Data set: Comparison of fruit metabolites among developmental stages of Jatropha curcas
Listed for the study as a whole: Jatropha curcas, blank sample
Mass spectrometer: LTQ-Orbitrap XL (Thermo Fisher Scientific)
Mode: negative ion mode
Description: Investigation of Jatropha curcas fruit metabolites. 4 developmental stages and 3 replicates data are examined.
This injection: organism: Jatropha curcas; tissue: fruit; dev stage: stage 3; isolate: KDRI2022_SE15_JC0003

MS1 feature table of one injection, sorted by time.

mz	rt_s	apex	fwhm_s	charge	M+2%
260.965	447	2.0e5	31	-	-
487.129	447	1.4e5	15	-	-
114.998	447	9.1e4	15	-	-
494.123	447	9.1e4	15	-	-
279.035	447	7.2e4	17	-	-
269.051	448	3.5e5	87	1	-
975.339	448	9.6e4	21	1	-
388.117	448	7.0e4	41	-	-
919.314	450	1.2e5	27	-	-
703.382	450	6.6e4	48	-	-
690.217	454	1.2e5	27	-	-
387.113	455	4.8e5	92	-	-
225.056	455	1.8e5	22	-	-
520.078	457	1.1e5	46	-	-
179.052	459	9.2e4	26	-	-
482.123	462	8.9e4	48	-	-
225.047	467	6.6e4	63	-	-
313.077	471	5.6e5	58	1	-
191.056	471	3.1e5	197	-	-
179.059	471	1.7e5	10	1	-
275.021	471	1.6e5	12	-	-
225.069	471	1.3e5	39	-	-
230.981	471	1.2e5	19	-	-
268.038	471	1.0e5	12	-	-
500.133	471	6.7e4	55	-	-
321.082	474	7.0e4	23	-	-
216.975	476	1.3e5	43	-	-
199.073	476	6.8e4	10	-	-
225.057	478	2.3e5	26	-	-
189.040	478	1.0e5	48	-	-
225.057	488	3.1e5	11	-	-
217.029	488	2.6e5	48	-	-
277.032	488	7.7e4	39	-	-
209.022	488	6.6e4	34	-	-
643.171	490	1.5e5	44	1	-
225.069	490	1.1e5	31	-	-
1135.655	492	7.2e4	53	1	-
309.022	493	1.4e5	49	-	-
438.096	495	2.0e5	55	-	-
549.166	495	8.8e4	18	-	-
